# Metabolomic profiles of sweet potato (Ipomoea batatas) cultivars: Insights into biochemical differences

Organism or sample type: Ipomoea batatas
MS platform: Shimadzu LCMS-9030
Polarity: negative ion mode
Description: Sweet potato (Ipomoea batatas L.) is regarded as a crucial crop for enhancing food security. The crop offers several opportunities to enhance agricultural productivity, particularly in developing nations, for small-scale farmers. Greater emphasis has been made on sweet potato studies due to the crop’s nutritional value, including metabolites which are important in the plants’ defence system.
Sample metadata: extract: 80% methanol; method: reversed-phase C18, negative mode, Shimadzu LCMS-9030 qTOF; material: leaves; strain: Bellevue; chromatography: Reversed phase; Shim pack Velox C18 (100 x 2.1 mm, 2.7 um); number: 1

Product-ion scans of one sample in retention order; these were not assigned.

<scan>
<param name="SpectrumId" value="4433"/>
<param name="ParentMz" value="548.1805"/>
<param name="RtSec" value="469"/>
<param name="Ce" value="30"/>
<mzs>110.985 164.905 165.905 178.884 178.919 179.886 193.908 194.912 195.917 210.911 211.911 249.933 250.942 251.943 266.936 267.941 348.264 379.287 380.289 512.156 530.170 548.180</mzs>
<intensities>5 23 9 20 4 7 18 24 7 8 6 6 7 6 5 13 7 17 100 7 11 17</intensities>
</scan>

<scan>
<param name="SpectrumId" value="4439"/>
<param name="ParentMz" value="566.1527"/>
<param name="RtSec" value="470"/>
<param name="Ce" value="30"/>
<mzs>163.896 167.010 177.913 193.908 194.917 219.923 235.917 249.935 250.943 279.234 280.238 427.133 441.154 447.252 473.106 512.165 530.176</mzs>
<intensities>17 9 25 100 14 6 10 27 7 5 6 6 14 8 6 7 37</intensities>
</scan>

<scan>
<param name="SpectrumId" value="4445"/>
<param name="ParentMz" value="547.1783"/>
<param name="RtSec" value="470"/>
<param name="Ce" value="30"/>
<mzs>110.985 164.905 167.012 178.884 178.921 193.908 194.916 210.911 236.926 249.934 250.942 252.921 266.937 267.945 279.234 347.260 379.159 379.286 499.158 511.158 529.170 547.178</mzs>
<intensities>7 24 8 26 7 24 18 10 4 8 9 6 9 6 5 7 6 100 4 5 7 15</intensities>
</scan>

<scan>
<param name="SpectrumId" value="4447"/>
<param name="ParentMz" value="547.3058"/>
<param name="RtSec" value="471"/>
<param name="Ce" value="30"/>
<mzs>164.905 167.011 178.884 178.920 193.908 194.916 210.910 249.934 250.942 252.921 266.937 267.944 279.233 347.260 379.286 511.156 529.167</mzs>
<intensities>19 5 17 7 19 14 6 5 5 5 5 5 6 6 100 5 5</intensities>
</scan>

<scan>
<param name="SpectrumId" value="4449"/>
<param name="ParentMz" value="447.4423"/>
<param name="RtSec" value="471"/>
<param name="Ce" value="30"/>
<mzs>279.233</mzs>
<intensities>100</intensities>
</scan>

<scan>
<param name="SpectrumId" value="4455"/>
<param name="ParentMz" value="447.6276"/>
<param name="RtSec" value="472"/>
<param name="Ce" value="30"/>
<mzs>279.233</mzs>
<intensities>100</intensities>
</scan>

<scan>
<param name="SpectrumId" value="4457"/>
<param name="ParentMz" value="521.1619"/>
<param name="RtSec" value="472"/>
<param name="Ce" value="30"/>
<mzs>110.986 116.927 163.897 164.906 164.997 177.912 178.884 178.921 180.899 193.908 194.916 204.936 206.915 210.910 236.925 249.934 250.942 252.920 266.936 267.946 447.251 521.165</mzs>
<intensities>17 15 18 98 10 18 64 61 12 100 59 11 22 26 10 23 53 11 25 12 14 31</intensities>
</scan>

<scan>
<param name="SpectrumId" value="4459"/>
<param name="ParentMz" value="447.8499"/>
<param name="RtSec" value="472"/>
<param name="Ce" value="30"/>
<mzs>279.233 280.237</mzs>
<intensities>24 100</intensities>
</scan>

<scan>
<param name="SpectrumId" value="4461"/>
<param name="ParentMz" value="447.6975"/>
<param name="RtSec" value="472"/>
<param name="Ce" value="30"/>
<mzs>279.233 279.334 280.237</mzs>
<intensities>100 4 46</intensities>
</scan>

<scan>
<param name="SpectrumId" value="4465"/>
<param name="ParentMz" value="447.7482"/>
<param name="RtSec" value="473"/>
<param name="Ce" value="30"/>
<mzs>279.233 280.237</mzs>
<intensities>37 100</intensities>
</scan>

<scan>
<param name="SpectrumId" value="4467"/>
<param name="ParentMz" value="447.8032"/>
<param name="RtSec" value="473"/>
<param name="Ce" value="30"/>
<mzs>279.233 280.237</mzs>
<intensities>27 100</intensities>
</scan>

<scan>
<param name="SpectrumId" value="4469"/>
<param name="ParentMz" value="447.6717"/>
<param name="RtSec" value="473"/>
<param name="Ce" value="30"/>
<mzs>279.233 280.236</mzs>
<intensities>100 13</intensities>
</scan>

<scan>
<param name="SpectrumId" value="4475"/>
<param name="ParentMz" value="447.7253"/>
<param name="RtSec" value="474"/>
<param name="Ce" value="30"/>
<mzs>279.233 280.236 280.349</mzs>
<intensities>69 100 5</intensities>
</scan>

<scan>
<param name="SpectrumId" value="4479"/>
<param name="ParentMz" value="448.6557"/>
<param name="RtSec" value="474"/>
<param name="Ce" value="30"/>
<mzs>279.233 280.237 281.240</mzs>
<intensities>25 100 7</intensities>
</scan>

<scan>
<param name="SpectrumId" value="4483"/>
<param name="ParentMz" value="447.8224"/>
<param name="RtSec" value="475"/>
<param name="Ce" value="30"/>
<mzs>279.233 280.237</mzs>
<intensities>25 100</intensities>
</scan>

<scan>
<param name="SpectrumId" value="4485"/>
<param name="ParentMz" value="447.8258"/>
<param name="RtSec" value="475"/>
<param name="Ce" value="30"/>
<mzs>279.233 280.237</mzs>
<intensities>23 100</intensities>
</scan>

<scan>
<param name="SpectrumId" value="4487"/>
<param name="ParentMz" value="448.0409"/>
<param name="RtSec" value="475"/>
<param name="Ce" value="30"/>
<mzs>279.233 280.237</mzs>
<intensities>23 100</intensities>
</scan>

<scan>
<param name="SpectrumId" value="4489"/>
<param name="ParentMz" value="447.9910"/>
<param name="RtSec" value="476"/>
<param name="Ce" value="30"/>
<mzs>279.233 280.237</mzs>
<intensities>23 100</intensities>
</scan>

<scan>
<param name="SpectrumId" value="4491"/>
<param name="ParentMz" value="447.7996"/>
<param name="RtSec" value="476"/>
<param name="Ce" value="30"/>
<mzs>279.233 280.237</mzs>
<intensities>26 100</intensities>
</scan>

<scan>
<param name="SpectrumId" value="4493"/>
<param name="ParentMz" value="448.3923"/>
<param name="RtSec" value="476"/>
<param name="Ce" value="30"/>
<mzs>279.233 280.237</mzs>
<intensities>23 100</intensities>
</scan>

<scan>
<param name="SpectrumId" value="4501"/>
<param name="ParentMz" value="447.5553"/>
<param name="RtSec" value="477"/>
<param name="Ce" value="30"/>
<mzs>279.233</mzs>
<intensities>100</intensities>
</scan>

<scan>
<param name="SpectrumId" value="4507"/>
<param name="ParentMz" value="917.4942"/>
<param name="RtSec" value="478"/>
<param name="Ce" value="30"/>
<mzs>279.233 447.253 917.496</mzs>
<intensities>57 100 65</intensities>
</scan>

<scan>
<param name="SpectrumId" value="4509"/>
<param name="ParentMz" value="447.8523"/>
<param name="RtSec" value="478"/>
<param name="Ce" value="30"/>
<mzs>279.233 280.237</mzs>
<intensities>25 100</intensities>
</scan>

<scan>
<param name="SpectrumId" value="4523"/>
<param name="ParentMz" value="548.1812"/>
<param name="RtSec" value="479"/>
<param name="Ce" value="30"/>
<mzs>110.985 163.896 164.904 165.905 167.012 178.884 178.922 179.884 193.908 194.911 195.917 210.912 211.910 249.932 250.938 251.945 267.943 379.286 380.290 500.159 530.169 548.182</mzs>
<intensities>15 12 32 23 19 36 13 25 54 55 14 24 11 15 21 11 19 19 100 11 13 36</intensities>
</scan>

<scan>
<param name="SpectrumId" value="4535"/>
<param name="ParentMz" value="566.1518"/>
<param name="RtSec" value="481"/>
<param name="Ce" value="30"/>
<mzs>155.953 163.896 164.905 177.913 193.908 194.917 219.921 235.918 249.934 250.942 279.233 441.151 456.140 530.174</mzs>
<intensities>7 15 8 28 100 20 9 10 19 8 7 16 8 60</intensities>
</scan>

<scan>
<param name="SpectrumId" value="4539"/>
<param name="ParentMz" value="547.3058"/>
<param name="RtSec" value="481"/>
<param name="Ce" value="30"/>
<mzs>110.985 116.928 163.897 164.905 167.011 178.884 178.921 193.908 194.915 196.896 210.910 236.927 249.935 250.942 266.937 267.945 279.233 347.261 379.159 379.286 511.155 529.167</mzs>
<intensities>5 5 6 38 15 30 11 37 29 5 12 5 8 8 13 5 7 6 7 100 8 7</intensities>
</scan>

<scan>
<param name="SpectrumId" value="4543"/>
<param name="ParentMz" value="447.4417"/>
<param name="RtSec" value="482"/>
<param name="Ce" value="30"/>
<mzs>279.233</mzs>
<intensities>100</intensities>
</scan>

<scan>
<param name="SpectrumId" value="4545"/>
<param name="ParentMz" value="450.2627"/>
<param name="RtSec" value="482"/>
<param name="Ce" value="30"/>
<mzs>279.233 280.236 281.239 282.243</mzs>
<intensities>10 100 62 81</intensities>
</scan>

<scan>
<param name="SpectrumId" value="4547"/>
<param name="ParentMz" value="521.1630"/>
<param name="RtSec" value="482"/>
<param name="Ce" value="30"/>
<mzs>116.928 162.924 163.897 164.904 164.996 177.914 178.884 178.921 180.898 193.908 194.916 204.938 206.915 210.911 235.918 236.926 248.928 249.933 250.942 266.938 267.945 521.163</mzs>
<intensities>26 15 24 100 18 17 82 39 17 91 58 18 20 25 17 25 34 24 65 36 16 28</intensities>
</scan>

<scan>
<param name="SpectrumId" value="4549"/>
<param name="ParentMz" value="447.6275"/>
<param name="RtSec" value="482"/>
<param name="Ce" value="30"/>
<mzs>279.233</mzs>
<intensities>100</intensities>
</scan>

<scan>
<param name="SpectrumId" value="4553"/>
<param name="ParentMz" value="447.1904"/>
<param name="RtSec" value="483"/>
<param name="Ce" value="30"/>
<mzs>167.011 279.233</mzs>
<intensities>6 100</intensities>
</scan>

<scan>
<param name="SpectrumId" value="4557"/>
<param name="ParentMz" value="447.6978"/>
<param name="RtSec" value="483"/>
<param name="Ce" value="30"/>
<mzs>167.011 279.233 280.236</mzs>
<intensities>5 100 51</intensities>
</scan>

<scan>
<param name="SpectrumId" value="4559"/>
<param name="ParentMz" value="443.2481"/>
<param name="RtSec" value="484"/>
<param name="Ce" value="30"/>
<mzs>359.154 427.216</mzs>
<intensities>100 49</intensities>
</scan>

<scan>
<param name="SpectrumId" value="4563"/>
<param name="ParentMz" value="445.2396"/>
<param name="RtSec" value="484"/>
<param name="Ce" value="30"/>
<mzs>167.011 277.217 361.153 429.216</mzs>
<intensities>8 100 47 27</intensities>
</scan>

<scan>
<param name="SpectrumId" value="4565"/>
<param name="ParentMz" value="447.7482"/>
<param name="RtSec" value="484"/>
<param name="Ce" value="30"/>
<mzs>167.011 279.233 280.237</mzs>
<intensities>5 37 100</intensities>
</scan>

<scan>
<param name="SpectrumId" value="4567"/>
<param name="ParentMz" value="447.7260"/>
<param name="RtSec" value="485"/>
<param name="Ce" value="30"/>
<mzs>167.011 279.233 280.236 280.333</mzs>
<intensities>7 69 100 4</intensities>
</scan>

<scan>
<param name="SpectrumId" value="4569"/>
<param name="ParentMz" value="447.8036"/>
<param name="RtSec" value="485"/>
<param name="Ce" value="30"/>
<mzs>167.011 279.233 280.237</mzs>
<intensities>6 25 100</intensities>
</scan>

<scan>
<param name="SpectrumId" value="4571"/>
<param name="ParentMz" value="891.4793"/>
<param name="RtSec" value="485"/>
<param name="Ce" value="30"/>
<mzs>185.023 253.219 279.233 421.237 447.252 891.482</mzs>
<intensities>29 22 46 69 100 68</intensities>
</scan>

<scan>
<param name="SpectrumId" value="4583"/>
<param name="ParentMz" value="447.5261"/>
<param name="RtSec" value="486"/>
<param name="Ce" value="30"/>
<mzs>167.011 279.233</mzs>
<intensities>6 100</intensities>
</scan>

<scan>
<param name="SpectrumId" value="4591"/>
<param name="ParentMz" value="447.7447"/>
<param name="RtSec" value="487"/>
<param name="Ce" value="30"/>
<mzs>167.012 279.234 280.236</mzs>
<intensities>6 35 100</intensities>
</scan>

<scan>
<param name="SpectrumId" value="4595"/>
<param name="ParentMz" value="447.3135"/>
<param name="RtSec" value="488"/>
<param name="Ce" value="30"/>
<mzs>167.011 279.233</mzs>
<intensities>6 100</intensities>
</scan>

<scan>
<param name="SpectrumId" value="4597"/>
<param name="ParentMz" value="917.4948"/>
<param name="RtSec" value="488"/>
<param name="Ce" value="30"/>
<mzs>279.233 447.253 447.392 917.494</mzs>
<intensities>38 100 6 39</intensities>
</scan>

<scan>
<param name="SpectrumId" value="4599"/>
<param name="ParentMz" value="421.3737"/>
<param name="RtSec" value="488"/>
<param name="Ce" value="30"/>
<mzs>110.985 152.996 167.011 185.022 253.217</mzs>
<intensities>48 9 13 100 8</intensities>
</scan>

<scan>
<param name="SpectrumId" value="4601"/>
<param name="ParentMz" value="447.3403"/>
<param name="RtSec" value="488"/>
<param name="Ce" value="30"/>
<mzs>167.011 279.233</mzs>
<intensities>6 100</intensities>
</scan>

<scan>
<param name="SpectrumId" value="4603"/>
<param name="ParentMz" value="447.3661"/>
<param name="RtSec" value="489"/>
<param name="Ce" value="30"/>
<mzs>167.011 279.233</mzs>
<intensities>6 100</intensities>
</scan>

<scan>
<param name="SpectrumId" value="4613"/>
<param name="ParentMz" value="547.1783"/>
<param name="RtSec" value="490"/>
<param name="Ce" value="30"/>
<mzs>100.932 110.985 116.929 163.898 164.905 167.012 177.912 178.884 178.920 193.908 194.916 206.916 210.910 249.935 250.942 279.233 379.161 379.286 435.182 511.156 529.169 547.178</mzs>
<intensities>14 18 14 17 95 17 8 17 23 100 64 8 10 25 21 9 10 49 10 17 15 32</intensities>
</scan>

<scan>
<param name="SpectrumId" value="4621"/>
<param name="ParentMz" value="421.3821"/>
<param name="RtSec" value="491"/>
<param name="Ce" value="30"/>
<mzs>110.985 152.995 167.011 185.022 253.217</mzs>
<intensities>43 9 18 100 8</intensities>
</scan>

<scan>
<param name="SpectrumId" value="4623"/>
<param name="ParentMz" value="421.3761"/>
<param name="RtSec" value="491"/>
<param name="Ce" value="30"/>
<mzs>110.985 152.995 167.011 185.022 253.217</mzs>
<intensities>43 10 16 100 9</intensities>
</scan>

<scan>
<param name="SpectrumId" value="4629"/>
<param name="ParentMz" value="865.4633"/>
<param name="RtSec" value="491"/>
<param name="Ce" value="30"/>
<mzs>185.022 253.218 421.237 779.524 865.463</mzs>
<intensities>34 29 100 5 42</intensities>
</scan>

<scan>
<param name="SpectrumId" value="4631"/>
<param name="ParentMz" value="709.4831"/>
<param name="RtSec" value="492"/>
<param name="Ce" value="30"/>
<mzs>279.233 709.480</mzs>
<intensities>100 8</intensities>
</scan>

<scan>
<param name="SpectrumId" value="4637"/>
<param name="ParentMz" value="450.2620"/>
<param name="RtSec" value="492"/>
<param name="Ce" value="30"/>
<mzs>280.237 281.238 282.242 403.291</mzs>
<intensities>100 65 58 7</intensities>
</scan>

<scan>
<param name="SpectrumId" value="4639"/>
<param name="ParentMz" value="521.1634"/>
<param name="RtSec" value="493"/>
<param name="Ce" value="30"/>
<mzs>100.934 116.928 163.897 164.904 178.884 178.922 193.908 194.915 236.925 248.924 249.935 250.942 252.914 266.936 353.143 521.166</mzs>
<intensities>11 23 14 100 16 18 73 64 12 10 24 31 7 12 9 20</intensities>
</scan>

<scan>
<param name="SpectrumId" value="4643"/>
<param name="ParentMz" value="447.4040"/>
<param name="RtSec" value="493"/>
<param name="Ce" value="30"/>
<mzs>167.011 279.233</mzs>
<intensities>7 100</intensities>
</scan>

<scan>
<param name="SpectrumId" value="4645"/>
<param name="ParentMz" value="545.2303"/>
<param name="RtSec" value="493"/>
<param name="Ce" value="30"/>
<mzs>167.011 279.233 447.253</mzs>
<intensities>7 100 12</intensities>
</scan>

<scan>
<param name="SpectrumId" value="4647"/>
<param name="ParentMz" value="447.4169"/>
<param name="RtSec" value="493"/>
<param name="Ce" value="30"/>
<mzs>167.011 279.233</mzs>
<intensities>7 100</intensities>
</scan>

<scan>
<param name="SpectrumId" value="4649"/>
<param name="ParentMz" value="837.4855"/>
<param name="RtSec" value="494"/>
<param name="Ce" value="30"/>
<mzs>837.485</mzs>
<intensities>100</intensities>
</scan>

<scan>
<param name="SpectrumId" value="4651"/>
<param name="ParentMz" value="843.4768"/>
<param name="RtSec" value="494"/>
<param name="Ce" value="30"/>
<mzs>185.023 253.217 421.238</mzs>
<intensities>37 30 100</intensities>
</scan>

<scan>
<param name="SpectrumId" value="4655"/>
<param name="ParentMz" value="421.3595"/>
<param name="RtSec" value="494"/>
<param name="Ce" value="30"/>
<mzs>110.985 152.995 167.011 185.022 253.217</mzs>
<intensities>42 9 16 100 8</intensities>
</scan>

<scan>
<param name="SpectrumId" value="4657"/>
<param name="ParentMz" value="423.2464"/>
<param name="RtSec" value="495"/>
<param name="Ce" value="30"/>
<mzs>110.985 112.989 185.022 186.026 187.026 255.233</mzs>
<intensities>8 6 12 7 8 100</intensities>
</scan>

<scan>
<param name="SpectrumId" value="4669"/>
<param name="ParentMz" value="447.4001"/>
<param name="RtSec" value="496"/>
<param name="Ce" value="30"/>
<mzs>167.011 279.233</mzs>
<intensities>7 100</intensities>
</scan>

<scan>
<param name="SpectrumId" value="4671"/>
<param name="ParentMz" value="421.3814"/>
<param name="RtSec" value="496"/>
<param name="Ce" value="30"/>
<mzs>110.985 152.996 167.011 185.022 253.217</mzs>
<intensities>37 10 15 100 10</intensities>
</scan>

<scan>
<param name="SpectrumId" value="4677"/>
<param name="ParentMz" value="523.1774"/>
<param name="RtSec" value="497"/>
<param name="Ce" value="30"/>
<mzs>164.906 178.885 178.921 193.908 194.915 210.911 249.932 523.179</mzs>
<intensities>71 87 53 89 70 38 24 100</intensities>
</scan>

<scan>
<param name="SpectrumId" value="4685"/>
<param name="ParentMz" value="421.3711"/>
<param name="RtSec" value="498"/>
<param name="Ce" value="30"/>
<mzs>110.985 152.996 167.011 185.022 253.218</mzs>
<intensities>47 10 17 100 10</intensities>
</scan>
